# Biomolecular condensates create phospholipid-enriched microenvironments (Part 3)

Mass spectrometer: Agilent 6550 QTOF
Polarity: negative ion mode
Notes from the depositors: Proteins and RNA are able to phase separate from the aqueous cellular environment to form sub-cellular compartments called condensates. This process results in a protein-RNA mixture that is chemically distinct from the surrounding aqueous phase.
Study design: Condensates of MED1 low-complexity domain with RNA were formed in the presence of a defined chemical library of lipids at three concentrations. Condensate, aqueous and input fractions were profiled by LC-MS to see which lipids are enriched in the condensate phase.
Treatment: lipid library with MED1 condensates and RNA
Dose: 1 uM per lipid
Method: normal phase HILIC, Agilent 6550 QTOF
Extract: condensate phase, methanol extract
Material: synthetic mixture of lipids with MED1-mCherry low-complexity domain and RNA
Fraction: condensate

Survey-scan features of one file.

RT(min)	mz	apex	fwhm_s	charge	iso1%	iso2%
5.79	112.937	8.8e4	78	-	-	-
6.11	138.984	5.5e4	60	-	-	-
6.12	138.971	4.8e4	8	-	-	-
6.17	289.284	4.6e4	9	-	-	-
6.30	289.273	4.5e4	12	-	-	-
6.32	241.109	5.1e4	284	-	-	-
6.65	144.996	4.9e4	105	-	-	-
6.82	605.156	3.8e5	133	1	23	-
7.03	389.049	6.4e4	83	-	-	-
7.15	335.048	9.8e5	18	1	11	-
7.15	315.042	3.0e5	67	1	12	-
7.16	161.021	2.4e5	20	-	-	-
7.48	919.228	7.5e4	105	1	37	-
7.53	171.067	3.0e5	14	1	10	-
7.53	127.077	4.0e4	12	-	-	-
7.69	369.060	1.5e5	115	-	-	-
7.76	333.039	5.4e4	119	-	-	-
7.78	351.050	2.0e5	125	-	-	-
7.84	627.137	4.3e4	74	-	-	-
7.88	192.088	1.3e5	10	-	-	-
7.91	216.985	1.2e5	13	-	-	-
7.96	117.020	1.2e5	9	-	-	-
7.99	389.005	3.0e5	14	1	14	-
7.99	344.040	4.6e4	82	-	-	-
8.01	373.009	1.3e5	19	1	17	-
8.04	313.065	2.3e5	123	1	13	-
8.06	160.026	6.1e5	15	-	-	-
8.06	174.041	4.5e5	13	1	7	-
8.06	116.035	4.8e4	16	-	-	-
8.07	171.067	4.1e5	46	1	9	-
8.07	127.076	5.4e4	35	-	-	-
8.21	133.015	5.0e6	14	1	4	1
8.21	115.004	2.0e5	15	-	-	-
8.21	314.967	4.6e4	13	-	-	-
8.24	236.989	1.6e5	16	1	13	9
8.24	235.992	4.4e4	17	-	-	-
8.32	272.089	2.4e5	14	-	-	-
8.32	88.988	2.2e5	14	-	-	-
8.32	288.950	5.2e4	12	-	-	-
8.35	319.115	2.9e5	13	1	13	-
8.35	176.057	1.2e5	11	-	-	-
8.39	190.036	1.1e6	7	1	7	1
8.39	172.026	4.3e4	9	-	-	-
8.45	117.020	1.0e5	61	-	-	-
8.45	511.819	9.5e4	15	2	51	-
8.45	288.004	4.1e4	11	1	26	-
8.49	389.051	2.2e6	15	1	12	6
8.50	792.576	2.4e5	13	1	45	11
8.50	830.521	9.1e4	10	1	45	15
8.50	370.055	4.8e4	12	-	-	-
8.52	467.026	4.4e4	15	1	25	26
8.54	178.072	6.9e4	14	1	13	-
8.55	194.927	1.6e5	10	-	-	-
8.57	96.961	3.3e6	17	-	-	-
8.57	174.938	2.2e6	16	-	-	-
8.57	252.915	2.4e5	17	-	-	-
8.57	176.935	1.8e5	17	1	4	-
8.57	175.938	1.3e5	17	-	-	-
8.57	194.906	1.1e5	78	-	-	-
8.57	329.029	9.4e4	10	-	-	-
8.57	270.925	7.2e4	16	1	12	20
8.59	98.957	1.4e5	17	-	-	-
8.60	231.062	5.1e4	12	-	-	-
8.64	252.015	4.8e4	80	-	-	-
8.65	438.013	4.4e4	8	1	25	20
8.67	360.036	1.8e6	7	1	11	7
8.69	361.994	8.6e4	9	1	25	-
8.72	718.397	1.7e5	19	1	37	12
8.72	455.757	8.5e4	21	2	50	-
8.72	340.045	6.3e4	10	1	21	-
8.72	322.034	4.8e4	10	-	-	-
8.73	262.069	8.4e6	11	1	8	1
8.73	218.078	3.0e5	18	1	9	-
8.73	249.025	2.2e5	8	1	11	-
8.75	441.249	9.4e4	11	2	48	-
8.75	187.072	5.0e4	17	-	-	-
8.78	751.968	4.8e4	10	2	107	-
8.78	766.475	3.9e4	16	2	81	-
8.82	680.451	2.7e6	13	1	35	8
8.82	233.155	3.1e5	76	1	16	-
8.82	283.264	2.6e5	128	1	20	3
8.82	99.009	6.4e4	76	-	-	-
8.82	1301.885	6.0e4	11	1	73	30
8.82	269.248	5.5e4	117	1	21	-
8.82	157.124	4.3e4	79	-	-	-
8.82	94.994	4.0e4	132	-	-	-
8.83	223.134	4.8e5	53	1	15	-
8.83	255.233	2.6e5	126	1	18	-
8.83	185.082	1.3e5	36	1	12	-
8.83	239.129	1.2e5	17	1	15	-
8.83	277.181	6.5e4	76	1	21	-
8.83	241.217	4.7e4	93	-	-	-
8.83	171.139	4.3e4	82	-	-	-
8.85	293.176	1.8e5	38	1	19	-
8.85	323.187	8.7e4	52	1	22	-
8.85	227.202	8.5e4	94	1	18	-
8.85	193.087	5.6e4	98	-	-	-
8.85	199.170	4.5e4	80	-	-	-
8.85	753.467	4.3e4	14	1	41	-
8.85	207.139	4.0e4	83	-	-	-
8.85	88.040	4.0e4	16	-	-	-
8.87	132.031	6.1e5	15	1	7	1
8.87	1033.988	2.5e5	336	1	24	-
8.87	241.145	1.4e5	70	1	16	-
8.87	351.220	4.9e4	53	-	-	-
8.87	251.129	4.5e4	120	-	-	-
8.88	61.988	7.8e4	17	-	-	-
8.88	379.252	5.8e4	76	1	28	16
8.90	319.115	6.0e5	35	1	13	3
8.90	203.067	1.6e5	14	-	-	-
8.90	115.921	1.3e5	158	-	-	-
8.90	100.934	5.8e4	89	-	-	-
8.90	144.993	5.6e4	111	-	-	-
8.90	132.924	4.1e4	149	-	-	-
8.93	130.945	9.1e4	111	-	-	-
8.95	486.713	6.8e4	8	2	49	-
8.95	131.035	6.5e4	38	-	-	-
8.95	417.073	4.6e4	56	-	-	-
8.95	487.713	4.5e4	8	2	71	-
8.98	59.014	1.7e6	215	-	-	-
9.00	352.997	3.4e5	12	1	16	59
9.00	360.035	3.2e5	14	1	12	8
9.00	252.015	6.1e4	28	-	-	-
9.00	229.046	5.6e4	9	-	-	-
9.02	155.002	2.4e5	172	1	9	7
9.02	356.993	1.3e5	11	-	-	-
9.02	356.002	5.7e4	20	-	-	-
9.02	145.046	4.7e4	10	-	-	-
9.05	96.960	2.4e6	21	-	-	-
9.05	389.051	4.3e5	15	1	14	8
9.05	252.915	2.7e5	18	-	-	-
9.05	98.957	9.5e4	22	-	-	-
9.07	174.938	1.9e6	18	-	-	-
9.07	389.007	9.3e4	21	-	-	-
9.07	483.716	4.4e4	11	2	65	-
9.08	176.935	1.6e5	19	-	-	-
9.10	175.938	1.1e5	20	-	-	-
9.10	695.013	4.1e4	8	1	44	83
9.12	347.004	1.2e6	11	1	21	40
9.12	172.999	1.9e5	12	2	16	-
9.12	194.906	1.2e5	26	-	-	-
9.12	173.997	8.3e4	12	2	17	-
9.12	350.998	7.2e4	12	-	-	-
9.12	639.091	4.0e4	9	1	31	44
9.12	254.912	3.9e4	20	-	-	-
9.13	368.987	1.2e5	13	-	-	-
9.13	370.982	4.6e4	13	1	21	-
9.15	391.009	5.5e4	21	-	-	-
9.15	141.017	5.0e4	136	-	-	-
9.16	335.048	5.4e5	20	1	13	3
9.16	172.958	2.0e5	101	-	-	-
9.18	315.042	4.6e5	22	1	13	4
9.18	340.001	2.0e5	18	1	27	-
9.18	542.950	9.2e4	13	1	27	48
9.18	270.925	8.1e4	21	1	12	19
9.20	343.995	1.6e5	22	1	18	-
9.20	373.009	9.8e4	23	-	-	-
9.21	310.902	2.1e5	24	1	22	19
9.21	292.946	1.3e5	28	1	17	14
9.21	246.940	1.0e5	30	-	-	-
9.21	233.925	8.7e4	28	-	-	-
9.21	234.922	7.9e4	30	-	-	-
9.21	243.087	6.2e4	8	-	-	-
9.21	344.040	5.7e4	28	-	-	-
9.21	336.898	4.4e4	10	1	28	18
9.21	313.064	4.3e4	21	-	-	-
9.21	294.890	4.3e4	22	-	-	-
9.23	232.925	5.3e5	29	-	-	-
9.23	309.171	4.2e5	71	1	18	6
9.23	292.892	2.5e5	23	-	-	-
9.23	116.928	1.1e5	65	-	-	-
9.23	170.082	1.0e5	36	-	-	-
9.23	370.869	6.4e4	9	1	27	23
9.23	405.158	5.8e4	35	1	21	-
9.23	293.891	5.2e4	23	-	-	-
9.23	483.135	4.5e4	9	1	29	17
9.25	330.094	1.1e5	11	1	16	-
9.25	157.062	1.0e5	11	1	8	-
9.26	162.077	8.7e4	7	-	-	-
9.31	351.998	5.4e4	14	-	-	-
9.33	327.080	1.5e5	27	-	-	-
9.33	289.115	6.4e4	13	-	-	-
9.35	403.067	7.3e5	18	1	13	-
9.35	383.076	2.1e5	26	1	18	-
9.36	365.064	4.4e4	26	-	-	-
9.36	653.108	4.0e4	9	-	-	-
9.38	405.025	3.3e5	25	1	24	8
9.40	611.205	4.5e5	14	1	26	6
9.40	633.187	1.6e5	12	1	29	-
9.40	303.194	5.9e4	10	-	-	-
9.41	305.101	2.3e7	27	1	18	3
9.41	273.073	2.4e5	26	1	12	-
9.43	191.020	1.4e5	10	-	-	-
9.43	814.410	8.3e4	9	1	41	-
9.45	568.325	1.9e5	12	1	30	-
9.48	589.160	6.4e4	11	-	-	-
9.53	261.074	6.9e6	13	1	11	2
9.53	359.040	1.6e5	14	1	17	-
9.54	360.999	5.1e4	14	-	-	-
9.56	339.049	6.6e4	13	-	-	-
9.56	321.038	4.1e4	14	-	-	-
9.60	203.067	5.1e4	23	-	-	-
9.63	389.050	1.1e5	12	-	-	-
9.63	310.902	6.1e4	14	-	-	-
9.63	619.171	4.3e4	13	-	-	-
9.63	605.157	3.9e4	8	-	-	-
9.64	145.039	9.2e4	12	-	-	-
9.64	292.892	8.2e4	13	-	-	-
9.64	194.906	7.2e4	15	-	-	-
9.64	313.065	6.8e4	11	-	-	-
9.64	234.922	4.9e4	17	-	-	-
9.66	292.088	7.9e5	11	-	-	-
9.66	391.010	5.3e4	9	-	-	-
9.66	252.015	4.1e4	37	-	-	-
9.74	604.178	8.7e4	12	-	-	-
9.74	312.081	7.8e4	15	-	-	-
9.76	388.066	2.1e5	13	-	-	-
9.76	390.026	1.2e5	12	-	-	-
9.78	290.101	1.7e7	12	-	-	-
9.78	581.206	3.2e5	9	1	24	-
9.78	603.187	2.1e5	9	-	-	-
9.78	246.109	6.0e4	12	-	-	-
9.79	368.076	9.5e4	13	-	-	-
9.84	215.068	1.3e6	11	1	9	-
9.84	314.994	5.5e4	12	-	-	-
9.89	343.020	8.1e4	9	-	-	-
9.93	344.006	9.9e4	11	1	17	-
9.94	307.080	2.5e6	10	1	11	2
9.94	233.078	1.1e5	10	-	-	-
9.94	157.098	9.5e4	11	-	-	-
9.94	385.055	5.9e4	10	-	-	-
9.96	405.070	1.5e5	11	1	14	-
9.96	201.088	7.3e4	10	-	-	-
9.96	98.965	4.5e4	11	-	-	-
9.97	176.943	1.1e5	11	-	-	-
9.97	327.081	5.7e4	14	-	-	-
9.99	234.922	4.4e4	17	-	-	-
10.01	292.892	7.9e4	14	-	-	-
10.03	315.041	1.2e5	38	-	-	-
10.03	335.047	1.0e5	20	-	-	-
10.03	310.902	6.2e4	13	-	-	-
10.03	340.001	4.6e4	38	1	37	-
10.07	313.065	9.0e4	14	-	-	-
10.09	323.027	4.7e4	8	-	-	-
10.11	615.118	3.9e4	6	-	-	-
10.12	389.051	2.2e5	13	1	14	22
10.12	391.009	1.6e5	15	1	25	-
10.12	351.050	1.5e5	28	1	18	-
10.12	369.060	1.3e5	16	-	-	-
10.16	554.346	3.3e5	9	1	28	-
10.17	392.705	3.1e5	10	2	40	-
10.19	786.416	1.7e5	9	1	37	-
10.21	1078.506	1.4e5	8	1	48	-
10.26	238.892	8.1e4	22	-	-	-
10.29	605.149	5.5e5	14	1	33	20
10.29	313.055	2.9e5	9	1	25	-
10.29	919.213	6.7e4	11	1	57	-
10.29	315.047	5.8e4	14	-	-	-
10.37	307.101	4.1e4	7	-	-	-
10.39	115.921	5.1e4	7	-	-	-
10.39	172.958	5.0e4	9	-	-	-
10.39	123.044	5.0e4	29	-	-	-
10.39	293.175	4.4e4	6	-	-	-
10.39	241.145	4.1e4	6	-	-	-
10.49	935.188	5.5e4	9	-	-	-
10.51	329.031	2.6e5	11	-	-	-
10.55	621.121	4.4e5	13	1	21	-
10.55	951.159	1.8e5	10	1	35	-
10.55	164.012	1.3e5	12	-	-	-
10.57	913.213	7.3e5	14	1	36	10
10.74	605.157	4.1e5	9	1	23	-
10.74	313.065	5.4e4	7	-	-	-
10.79	291.086	2.5e7	437	1	32	5
10.79	292.156	4.9e5	33	-	-	-
10.79	247.094	1.9e5	32	-	-	-
10.82	145.540	7.4e4	10	-	-	-
10.84	145.039	5.5e5	10	-	-	-
10.84	123.044	1.2e5	9	-	-	-
10.90	318.858	5.6e4	6	-	-	-
10.92	329.031	1.9e5	6	-	-	-
10.94	233.079	5.1e5	6	1	10	-
10.94	215.068	4.2e5	6	-	-	-
10.94	855.206	4.7e4	4	-	-	-
10.97	313.065	6.9e4	103	-	-	-
11.02	123.969	1.0e5	26	-	-	-
11.02	124.967	7.3e4	27	-	-	-
11.02	176.949	5.6e4	64	-	-	-
11.03	320.881	6.8e4	17	-	-	-
11.03	262.910	4.1e4	18	-	-	-
11.07	122.970	2.1e6	26	-	-	-
11.07	100.968	7.4e4	29	-	-	-
11.08	98.972	1.6e5	38	-	-	-
11.08	141.067	3.9e4	9	-	-	-
11.12	180.941	1.9e5	27	-	-	-
11.13	240.908	6.7e4	24	-	-	-
11.17	238.912	4.2e4	30	-	-	-
11.22	284.915	9.6e4	32	-	-	-
11.22	178.945	6.1e4	41	-	-	-
11.22	286.911	4.1e4	28	-	-	-
11.38	144.976	4.6e4	55	-	-	-
11.40	291.153	1.2e6	16	-	-	-
11.45	141.017	4.3e4	120	-	-	-
11.51	204.942	5.2e4	60	-	-	-
11.56	415.063	4.0e4	65	-	-	-
11.58	117.019	4.2e4	223	-	-	-
11.61	919.228	4.6e4	122	-	-	-
11.78	202.946	2.2e5	98	-	-	-
11.81	216.962	4.9e4	88	-	-	-
11.83	389.050	5.0e4	64	-	-	-
11.85	283.264	4.8e4	288	-	-	-
11.86	201.950	4.5e4	100	-	-	-
11.91	289.269	4.1e4	8	-	-	-
11.96	115.921	3.9e4	121	-	-	-
11.99	248.973	1.7e5	408	-	-	-
12.06	157.062	8.7e4	11	-	-	-
12.08	175.073	2.8e5	10	-	-	-
12.16	289.272	4.5e4	9	-	-	-
12.28	255.233	5.3e4	319	-	-	-
12.31	391.009	1.0e5	204	-	-	-
12.42	369.061	1.2e5	302	-	-	-
12.85	289.281	4.6e4	22	-	-	-
13.10	289.274	4.7e4	6	-	-	-
13.30	333.039	4.0e4	299	-	-	-
13.47	351.050	1.5e5	310	-	-	-
13.50	292.156	2.0e5	54	-	-	-
14.06	289.281	5.0e4	7	-	-	-
14.39	389.050	6.7e4	266	-	-	-
14.39	289.276	5.0e4	13	-	-	-
14.57	289.281	5.0e4	11	-	-	-
14.97	292.156	2.0e5	17	-	-	-
15.09	473.034	5.3e4	271	-	-	-
15.48	292.156	2.1e5	22	-	-	-
15.77	289.282	5.0e4	8	-	-	-
15.88	292.156	2.0e5	25	-	-	-
16.03	315.042	2.5e5	272	-	-	-
16.33	194.906	4.6e4	259	-	-	-
16.46	289.284	5.2e4	7	-	-	-
16.54	605.156	4.2e4	49	-	-	-
16.68	380.906	4.4e4	141	-	-	-
16.72	289.283	4.9e4	10	-	-	-
16.77	273.073	9.7e4	357	-	-	-
16.87	336.899	5.5e4	181	-	-	-
16.96	258.921	4.0e4	153	-	-	-
16.99	350.914	4.8e4	146	-	-	-
17.05	262.069	4.9e4	342	-	-	-
17.19	305.100	5.5e6	163	-	-	-
17.19	307.104	1.1e5	177	-	-	-
17.24	306.103	6.1e5	196	-	-	-
17.27	290.100	1.4e5	43	-	-	-
17.35	343.996	5.4e6	23	1	11	2
17.37	342.000	3.0e5	23	1	12	-
17.40	319.115	1.5e5	30	1	14	-
17.48	171.067	2.0e5	29	1	10	-
17.54	208.935	4.8e4	15	-	-	-
17.55	483.136	8.1e4	16	1	29	15
17.57	117.019	2.0e5	19	1	6	-
17.60	61.988	5.8e4	22	-	-	-
18.10	335.047	1.3e5	182	1	14	-
18.11	223.020	3.5e5	72	-	-	-
18.11	357.029	7.3e4	115	-	-	-
18.18	305.023	2.4e5	62	-	-	-
18.18	143.022	3.9e4	91	-	-	-
18.21	387.026	9.5e4	53	-	-	-
18.23	141.017	4.6e6	88	1	4	-
18.26	239.129	5.4e4	115	1	17	-
18.59	108.996	1.8e5	155	-	-	-
18.79	61.988	5.7e4	31	-	-	-
18.86	117.019	2.3e5	26	1	5	-
18.86	169.018	7.7e4	536	-	-	-
18.88	154.949	9.5e4	139	-	-	-
18.88	103.004	4.8e4	24	-	-	-
18.88	76.970	4.5e4	152	-	-	-
18.89	232.979	4.2e4	125	-	-	-
18.91	174.955	5.0e4	129	-	-	-
18.91	187.974	4.1e4	125	-	-	-
18.93	172.958	4.8e5	142	-	-	-
18.93	483.136	1.0e5	25	1	29	14
18.93	173.958	5.0e4	133	-	-	-
18.94	186.974	3.7e5	127	-	-	-
18.94	200.990	8.1e4	133	-	-	-
18.96	208.935	5.6e4	23	-	-	-
18.97	123.012	4.4e4	154	-	-	-
19.01	94.981	2.3e5	172	-	-	-
19.02	171.067	2.5e5	46	-	-	-
19.07	327.081	6.2e4	171	-	-	-
19.09	319.115	2.1e5	68	1	14	-
19.11	405.159	4.2e4	51	-	-	-
19.12	315.042	3.3e5	329	-	-	-
19.22	313.065	2.6e5	188	-	-	-
19.36	145.039	2.4e5	157	-	-	-
19.47	262.069	4.8e4	168	-	-	-
19.60	123.044	4.7e4	146	-	-	-
20.12	291.153	1.2e6	9	-	-	-
20.28	294.091	4.2e4	198	-	-	-
20.30	247.094	6.7e4	198	-	-	-
20.93	291.086	1.9e7	212	1	13	2
20.94	155.002	3.0e5	565	-	-	-
20.96	292.155	1.5e5	81	-	-	-
21.85	291.153	1.0e6	28	-	-	-
21.98	342.000	8.8e4	180	-	-	-
